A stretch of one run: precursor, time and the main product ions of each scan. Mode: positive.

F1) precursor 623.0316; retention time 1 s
Main peaks (25-100%):
477.989, 540.006, 558.018, 623.033
Other peaks (0-25%):
269.940, 287.949, 289.942, 290.921, 331.954, 351.959, 353.954, 373.960, 393.970, 395.967, 413.978, 415.974, 455.991, 457.988, 475.995, 478.985, 541.008

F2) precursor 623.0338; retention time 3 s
Main peaks (25-100%):
477.989, 540.004, 558.018, 623.031
Other peaks (0-25%):
125.991, 269.938, 289.941, 290.928, 329.957, 331.949, 351.959, 353.957, 393.969, 395.966, 413.976, 415.972, 455.986, 457.981, 475.993, 478.981, 541.012, 559.020

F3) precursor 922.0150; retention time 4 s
Main peaks (25-100%):
922.025
Other peaks (0-25%):
301.140, 302.148, 408.968, 454.855

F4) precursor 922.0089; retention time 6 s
Main peaks (25-100%):
922.008
Other peaks (0-25%):
301.134, 302.141, 493.035, 643.992, 677.954, 678.980

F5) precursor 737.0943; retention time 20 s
Main peaks (25-100%):
116.070, 622.032
Other peaks (0-25%):
114.065, 540.007, 623.030

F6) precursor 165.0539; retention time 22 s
Main peaks (25-100%):
95.048, 103.054, 120.080
Other peaks (0-25%):
96.048, 104.054, 118.059, 119.046, 121.070, 123.042, 133.008

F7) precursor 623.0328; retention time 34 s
Main peaks (25-100%):
477.990, 540.006, 558.015, 623.032
Other peaks (0-25%):
125.993, 269.932, 287.946, 289.941, 290.928, 311.948, 329.962, 331.956, 333.946, 351.960, 353.953, 393.969, 413.977, 415.974, 455.985, 457.985, 475.995, 478.976, 541.006

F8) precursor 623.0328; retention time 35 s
Main peaks (25-100%):
475.994, 477.989, 540.007, 558.016, 623.031
Other peaks (0-25%):
125.991, 245.940, 287.946, 289.946, 290.925, 291.935, 311.952, 329.954, 331.951, 351.961, 352.943, 353.956, 373.956, 393.970, 395.969, 413.979, 415.971, 455.988, 457.984, 478.983, 541.007

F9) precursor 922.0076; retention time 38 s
Main peaks (25-100%):
922.007
Other peaks (0-25%):
147.112, 177.077, 210.055, 301.141, 348.941, 385.427, 447.129, 540.516, 569.058, 720.994, 790.000

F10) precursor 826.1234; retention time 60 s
Main peaks (25-100%):
188.072, 622.030
Other peaks (0-25%):
146.062, 147.958, 159.089, 188.043, 189.075, 203.050, 205.098, 477.960, 621.918, 623.033, 624.029, 644.026

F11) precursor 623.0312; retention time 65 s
Main peaks (25-100%):
393.970, 477.991, 540.006, 558.018, 623.032
Other peaks (0-25%):
269.937, 287.945, 289.947, 290.929, 291.937, 292.921, 331.951, 351.954, 353.956, 373.961, 395.964, 413.977, 415.973, 455.987, 457.981, 475.994, 478.988, 541.013, 559.022

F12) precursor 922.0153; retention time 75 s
Main peaks (25-100%):
922.015
Other peaks (0-25%):
144.076, 300.944, 301.137, 304.143, 575.529, 596.506

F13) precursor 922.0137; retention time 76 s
Main peaks (25-100%):
922.018
Other peaks (0-25%):
232.051, 298.987, 301.145, 302.145, 499.063, 643.952, 789.981

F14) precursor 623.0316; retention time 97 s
Main peaks (25-100%):
393.969, 477.989, 540.005, 558.019, 623.032
Other peaks (0-25%):
269.935, 289.942, 290.931, 291.940, 331.956, 333.953, 349.962, 351.955, 352.938, 353.955, 373.963, 391.977, 395.964, 413.977, 415.968, 455.988, 457.979, 475.992, 478.979, 541.010, 602.023

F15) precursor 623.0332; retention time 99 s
Main peaks (25-100%):
393.970, 477.989, 540.008, 558.015, 623.032
Other peaks (0-25%):
269.936, 287.946, 289.947, 291.938, 331.956, 351.956, 353.955, 413.977, 415.970, 455.988, 457.982, 475.992, 478.992, 541.008

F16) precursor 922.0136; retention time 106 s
Main peaks (25-100%):
922.009
Other peaks (0-25%):
301.143, 334.928, 443.982, 653.859, 789.975

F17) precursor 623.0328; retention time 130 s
Main peaks (25-100%):
393.971, 475.994, 477.989, 540.005, 558.018, 623.035
Other peaks (0-25%):
125.990, 245.937, 274.934, 289.945, 290.923, 291.941, 311.951, 329.959, 331.954, 333.948, 349.964, 351.961, 352.942, 353.954, 373.965, 395.968, 413.975, 415.970, 455.988, 457.982, 478.984, 541.001

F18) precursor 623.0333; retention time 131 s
Main peaks (25-100%):
477.990, 540.008, 558.018, 623.033
Other peaks (0-25%):
125.990, 204.975, 269.937, 287.942, 289.945, 291.939, 311.947, 329.958, 331.954, 333.950, 351.957, 353.958, 393.970, 395.962, 413.977, 414.965, 415.973, 455.991, 457.985, 475.992, 478.989, 541.003, 559.022

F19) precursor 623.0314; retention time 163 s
Main peaks (25-100%):
393.972, 477.990, 540.007, 558.021, 623.030
Other peaks (0-25%):
269.938, 287.949, 289.945, 309.954, 311.944, 329.956, 331.954, 351.963, 352.947, 353.955, 373.965, 413.978, 415.969, 455.989, 457.989, 475.990, 478.989, 541.010, 559.024

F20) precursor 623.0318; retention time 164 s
Main peaks (25-100%):
393.970, 477.989, 540.007, 558.015, 623.032
Other peaks (0-25%):
125.992, 247.930, 287.948, 289.943, 290.931, 291.936, 311.947, 331.952, 333.946, 351.963, 353.959, 373.965, 395.962, 413.978, 415.970, 455.986, 457.981, 475.992, 478.984, 541.011

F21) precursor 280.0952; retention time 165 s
Main peaks (25-100%):
108.042, 124.087, 149.024, 156.008, 186.034, 204.043, 213.109
Other peaks (0-25%):
95.087, 96.042, 96.068, 100.075, 107.047, 112.088, 120.084, 122.068, 125.072, 148.087, 149.005, 198.110, 206.040, 214.113, 219.113, 230.028

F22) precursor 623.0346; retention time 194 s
Main peaks (25-100%):
477.990, 540.005, 558.018, 623.033
Other peaks (0-25%):
125.992, 269.940, 274.935, 289.943, 291.939, 331.956, 333.954, 351.960, 353.951, 373.965, 393.971, 395.970, 413.976, 415.971, 416.958, 455.986, 457.981, 475.991, 478.985, 541.011

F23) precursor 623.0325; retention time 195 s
Main peaks (25-100%):
475.995, 477.990, 540.006, 558.016, 623.030
Other peaks (0-25%):
204.973, 245.939, 269.937, 287.948, 289.940, 290.927, 291.937, 309.954, 311.947, 329.959, 331.954, 351.961, 354.944, 373.970, 391.979, 393.969, 413.977, 415.969, 455.992, 457.979, 478.991, 541.004, 559.016

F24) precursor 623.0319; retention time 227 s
Main peaks (25-100%):
477.991, 540.008, 558.016, 623.034
Other peaks (0-25%):
248.979, 269.939, 287.953, 289.943, 331.952, 333.949, 351.961, 353.960, 393.969, 413.976, 415.973, 455.987, 457.984, 475.992, 541.006, 559.014

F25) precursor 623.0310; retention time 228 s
Main peaks (25-100%):
475.993, 477.988, 540.006, 558.022, 623.033
Other peaks (0-25%):
245.938, 269.935, 287.948, 289.940, 290.924, 291.939, 329.956, 331.954, 349.963, 351.961, 352.947, 353.959, 373.968, 393.970, 395.968, 413.974, 415.974, 416.952, 455.989, 457.984, 478.976, 541.007, 559.020

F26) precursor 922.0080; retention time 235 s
Main peaks (25-100%):
922.022
Other peaks (0-25%):
122.105, 301.123, 301.141, 303.129, 643.999

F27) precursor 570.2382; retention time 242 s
Main peaks (25-100%):
491.330, 570.240
Other peaks (0-25%):
148.005, 169.100, 175.151, 197.135, 236.057, 251.178, 252.181, 292.233, 325.099, 335.208, 473.314, 474.328, 488.232, 491.241, 492.337, 500.257, 501.254, 509.341, 518.246, 524.219, 534.194, 536.265, 552.232, 553.236, 554.282, 555.235

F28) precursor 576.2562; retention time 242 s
Main peaks (25-100%):
576.263
Other peaks (0-25%):
101.040, 116.078, 126.020, 128.015, 140.063, 171.117, 189.112, 199.142, 227.110, 252.158, 321.257, 325.245, 348.285, 353.200, 377.304, 396.296, 408.268, 411.157, 418.060, 464.284, 492.350, 522.117, 570.217, 574.252

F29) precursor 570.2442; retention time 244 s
Main peaks (25-100%):
473.318, 491.334, 570.245
Other peaks (0-25%):
128.066, 148.003, 163.109, 214.067, 222.064, 251.177, 253.200, 257.111, 264.085, 266.099, 267.179, 279.206, 379.310, 455.315, 474.328, 475.299, 489.320, 491.197, 491.279, 492.293, 492.339, 493.344, 518.273, 552.238, 552.300

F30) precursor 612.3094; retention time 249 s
Main peaks (25-100%):
610.275
Other peaks (0-25%):
256.016, 572.242, 576.285, 610.120

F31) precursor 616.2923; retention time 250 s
Main peaks (25-100%):
616.286
Other peaks (0-25%):
142.939, 143.998, 150.993, 169.980, 221.992, 226.014, 248.916, 248.999, 337.246, 343.186, 520.329, 560.243, 560.274, 578.298, 610.283, 613.307, 614.095, 614.274

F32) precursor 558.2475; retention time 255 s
Main peaks (25-100%):
558.249
Other peaks (0-25%):
151.069, 159.126, 248.095, 421.272, 464.265, 477.326, 491.346, 520.245, 522.223, 523.219, 538.246, 552.232, 553.214, 556.253

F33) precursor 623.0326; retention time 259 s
Main peaks (25-100%):
477.990, 540.006, 558.016, 623.033
Other peaks (0-25%):
269.936, 287.950, 289.941, 290.929, 291.940, 331.954, 351.961, 353.961, 393.970, 413.975, 415.971, 455.988, 457.982, 475.993, 478.984, 541.010, 559.017

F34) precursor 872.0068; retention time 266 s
Main peaks (25-100%):
502.299, 520.308, 538.318, 556.334, 596.322, 597.326
Other peaks (0-25%):
253.204, 264.091, 321.261, 503.303, 521.312, 522.278, 522.324, 539.329, 542.274, 557.335, 560.302, 561.294, 574.333, 575.338, 578.312, 579.312, 596.202, 598.331

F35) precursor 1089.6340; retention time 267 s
Main peaks (25-100%):
502.297, 520.308, 521.312, 538.319, 556.332, 574.336
Other peaks (0-25%):
236.061, 253.192, 377.292, 462.267, 480.270, 503.302, 522.299, 539.325, 540.315, 557.335, 558.329, 575.343, 596.332

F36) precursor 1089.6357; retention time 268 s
Main peaks (25-100%):
502.293, 520.304, 521.311, 538.315, 556.327
Other peaks (0-25%):
126.017, 236.056, 253.201, 264.091, 462.269, 480.274, 498.284, 502.231, 503.306, 516.294, 520.198, 521.227, 522.291, 539.318, 557.326, 558.342, 560.270, 574.333, 575.347, 578.315, 596.321, 597.328

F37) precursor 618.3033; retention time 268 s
Main peaks (25-100%):
477.989, 540.008, 618.304
Other peaks (0-25%):
226.014, 274.929, 287.950, 289.945, 290.922, 329.964, 331.950, 333.946, 351.960, 352.945, 353.959, 373.965, 391.979, 393.967, 395.964, 413.974, 415.975, 455.981, 457.980, 475.989, 495.988, 558.016, 616.278

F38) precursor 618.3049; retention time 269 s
Main peaks (25-100%):
477.987, 540.006, 558.012, 618.306
Other peaks (0-25%):
125.991, 204.974, 226.013, 289.945, 290.931, 331.954, 351.961, 373.965, 393.966, 395.968, 413.942, 413.981, 415.978, 455.989, 457.983, 475.994, 539.900, 557.946

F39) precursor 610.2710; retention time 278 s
Main peaks (25-100%):
610.273
Other peaks (0-25%):
199.977, 213.163, 274.023, 281.135, 283.150, 413.088, 443.247, 556.176, 556.282, 557.238, 557.275, 558.246, 569.183, 569.231, 570.235, 574.260, 589.274, 592.112, 592.187, 592.262, 593.210, 593.259, 594.201, 594.269, 607.254, 607.293, 608.281

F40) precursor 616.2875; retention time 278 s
Main peaks (25-100%):
616.290
Other peaks (0-25%):
132.083, 169.977, 206.015, 225.980, 226.016, 282.095, 319.245, 328.046, 337.257, 392.264, 465.231, 488.332, 499.202, 540.016, 550.324, 557.922, 562.231, 563.269, 570.267, 608.756, 610.266, 613.233, 613.286, 614.238, 614.293

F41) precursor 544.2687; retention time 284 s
Main peaks (25-100%):
544.267
Other peaks (0-25%):
133.101, 142.939, 145.104, 187.075, 188.153, 200.159, 209.137, 225.168, 251.174, 253.164, 253.200, 255.211, 270.195, 355.260, 377.279, 411.339, 413.304, 443.312, 444.325, 461.324, 462.325, 478.252, 491.229, 494.031, 518.208, 526.267, 542.252

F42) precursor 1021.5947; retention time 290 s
Main peaks (25-100%):
399.326, 417.338, 453.270, 479.283, 480.289, 497.296, 498.295
Other peaks (0-25%):
337.290, 355.301, 356.308, 373.306, 381.314, 382.287, 382.319, 400.321, 401.335, 418.336, 435.252, 436.251, 454.272, 475.347, 481.281, 497.232, 499.269, 499.303, 515.299, 533.308, 861.675

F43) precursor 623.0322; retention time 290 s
Main peaks (25-100%):
393.971, 477.989, 540.006, 558.016, 623.033
Other peaks (0-25%):
125.990, 269.936, 287.947, 289.943, 290.929, 291.937, 331.954, 349.966, 351.961, 353.957, 391.973, 395.965, 411.978, 413.977, 415.971, 455.987, 457.978, 475.993, 478.987, 541.011, 559.014

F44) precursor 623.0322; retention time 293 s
Main peaks (25-100%):
477.987, 540.007, 558.020, 623.034
Other peaks (0-25%):
125.990, 168.004, 204.971, 289.940, 290.923, 291.939, 311.941, 331.951, 351.954, 353.961, 393.973, 411.982, 413.978, 415.974, 455.985, 457.991, 475.995, 478.988, 541.006

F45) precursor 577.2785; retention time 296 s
Main peaks (25-100%):
148.002, 544.306, 577.276
Other peaks (0-25%):
142.938, 173.984, 199.146, 204.029, 236.068, 253.195, 265.196, 351.328, 457.324, 461.279, 504.266, 504.314, 505.308, 520.298, 521.274, 521.300, 522.302, 523.322, 524.267, 526.295, 544.217, 545.299, 562.312, 563.311, 575.259

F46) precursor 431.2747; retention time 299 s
Main peaks (25-100%):
431.271
Other peaks (0-25%):
133.099, 145.099, 147.116, 157.083, 157.100, 159.114, 171.108, 173.130, 185.131, 187.153, 199.152, 201.167, 211.138, 213.164, 214.164, 215.183, 225.161, 227.177, 239.179, 245.087, 253.187, 255.210, 281.220, 339.244, 395.291, 413.301, 414.308

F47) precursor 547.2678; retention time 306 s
Main peaks (25-100%):
142.938
Other peaks (0-25%):
144.938, 160.950, 413.342, 427.313, 428.315, 445.326, 547.266

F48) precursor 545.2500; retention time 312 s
Main peaks (25-100%):
142.937, 545.251
Other peaks (0-25%):
144.937, 395.330, 425.286, 425.309

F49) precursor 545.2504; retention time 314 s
Main peaks (25-100%):
142.938, 545.251
Other peaks (0-25%):
133.102, 155.028, 173.137, 213.169, 253.200, 309.250, 413.306, 425.303, 426.293, 427.323, 511.276

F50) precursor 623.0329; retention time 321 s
Main peaks (25-100%):
393.967, 475.994, 477.988, 540.007, 558.017, 623.033
Other peaks (0-25%):
125.991, 248.982, 287.944, 289.942, 290.930, 291.940, 331.951, 349.967, 351.960, 352.938, 353.953, 373.966, 395.965, 411.982, 413.973, 415.974, 455.985, 457.981, 476.998, 478.993, 541.005

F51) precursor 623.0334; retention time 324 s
Main peaks (25-100%):
393.970, 477.988, 540.006, 558.017, 623.030
Other peaks (0-25%):
125.992, 269.939, 289.945, 291.936, 292.922, 309.956, 329.962, 331.955, 351.961, 352.950, 353.960, 373.963, 395.966, 413.976, 415.974, 437.198, 455.939, 455.984, 457.981, 475.999, 478.980, 494.006, 541.005

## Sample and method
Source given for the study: animalia
MS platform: maXis
Preparation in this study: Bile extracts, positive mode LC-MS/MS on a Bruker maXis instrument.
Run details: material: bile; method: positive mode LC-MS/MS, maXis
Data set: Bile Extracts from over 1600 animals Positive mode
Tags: Bile Acids, Animals, Bile Salts
